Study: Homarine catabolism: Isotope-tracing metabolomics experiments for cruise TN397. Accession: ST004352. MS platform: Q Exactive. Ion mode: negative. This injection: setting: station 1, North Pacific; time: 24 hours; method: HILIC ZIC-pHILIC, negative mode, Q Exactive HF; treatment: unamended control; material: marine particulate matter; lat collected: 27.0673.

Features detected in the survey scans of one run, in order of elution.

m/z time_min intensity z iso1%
180.0775 13.18 4.3e4 - -
185.9492 13.20 3.9e4 - -
107.0369 13.22 9.8e4 - -
200.0575 13.22 4.1e4 - -
105.0448 13.23 4.3e5 - -
124.0507 13.23 3.6e5 - -
167.0570 13.23 5.7e4 - -
92.0260 13.23 4.9e4 - -
162.0302 13.23 4.4e4 - -
93.0003 13.23 4.0e4 - -
98.0349 13.25 1.2e5 - -
119.0605 13.25 1.0e5 - -
79.0290 13.25 8.8e4 - -
142.0402 13.25 7.4e4 - -
121.0591 13.25 4.6e4 - -
123.0667 13.25 4.5e4 - -
164.0652 13.25 4.4e4 - -
144.0559 13.26 1.8e5 - -
156.9425 13.26 8.8e4 - -
203.0935 13.26 8.2e4 - -
213.0892 13.26 7.4e4 - -
158.0353 13.26 5.7e4 - -
91.0389 13.26 5.2e4 - -
147.0556 13.26 4.0e4 - -
96.0444 13.29 5.9e4 - -
80.0107 13.29 4.5e4 - -
108.0445 13.31 5.2e4 - -
61.0366 13.32 4.5e4 - -
61.0269 13.34 7.9e4 - -
155.0356 13.34 5.2e4 - -
196.0626 13.34 5.1e4 - -
161.0085 13.36 5.1e4 - -
140.9647 13.37 1.2e5 - -
172.9763 13.37 8.2e4 - -
135.9701 13.37 4.4e4 - -
188.9540 13.39 3.9e4 - -
117.0448 13.40 5.3e4 - -
122.0350 13.42 3.5e5 - -
61.0042 13.43 9.9e4 - -
112.0394 13.43 7.6e4 - -
82.9598 13.43 5.1e4 - -
135.0385 13.43 4.0e4 - -
175.0243 13.45 3.5e5 - -
89.0233 13.45 1.9e5 - -
113.0234 13.45 4.6e4 - -
211.0737 13.48 4.0e4 - -
183.0672 13.49 7.0e4 - -
239.1060 13.49 4.7e4 - -
232.0843 13.53 3.9e4 - -
94.9631 13.54 4.7e4 - -
157.1227 13.57 1.2e5 - -
115.0027 13.57 1.0e5 - -
61.0273 13.61 7.3e4 - -
99.0553 13.61 4.3e4 - -
215.0097 13.62 4.6e4 - -
105.0448 13.64 4.6e5 - -
174.0780 13.64 7.4e4 - -
141.0297 13.64 4.5e4 - -
61.0045 13.65 1.1e5 - -
214.0804 13.68 5.8e4 - -
114.0551 13.68 4.3e4 - -
61.0107 13.70 5.9e4 - -
211.0736 13.70 4.0e4 - -
123.0667 13.71 4.2e4 - -
135.0192 13.75 5.4e4 - -
85.0032 13.75 4.1e4 - -
131.0435 13.75 4.1e4 - -
135.9701 13.75 4.0e4 - -
147.0556 13.75 4.0e4 - -
122.0350 13.76 3.6e5 - -
166.0616 13.76 9.4e4 - -
155.0356 13.76 5.2e4 - -
76.9902 13.78 1.5e5 - -
202.0732 13.78 1.1e5 - -
158.0352 13.78 6.4e4 - -
146.0545 13.78 5.8e4 - -
109.9410 13.78 4.4e4 - -
61.0099 13.81 6.6e4 - -
126.0300 13.81 6.1e4 - -
171.1384 13.81 4.2e4 - -
88.0029 13.83 1.1e5 - -
61.0430 13.83 5.8e4 - -
96.0193 13.83 4.5e4 - -
215.0096 13.83 4.4e4 - -
61.0264 13.84 6.5e4 - -
147.0303 13.87 6.6e4 - -
289.0336 13.90 5.2e4 - -
115.0503 13.90 5.0e4 - -
211.9123 13.90 4.3e4 - -
173.0463 13.92 1.1e5 - -
179.0562 13.92 8.8e4 - -
213.0739 13.95 5.9e4 - -
137.0711 13.95 4.2e4 - -
184.0624 13.97 1.0e5 - -
280.9057 13.97 4.1e4 - -
143.1070 13.98 1.5e5 - -
131.0435 13.98 4.0e4 - -
162.0303 13.98 4.0e4 - -
118.0036 13.98 3.9e4 - -
61.0022 14.00 1.8e5 - -
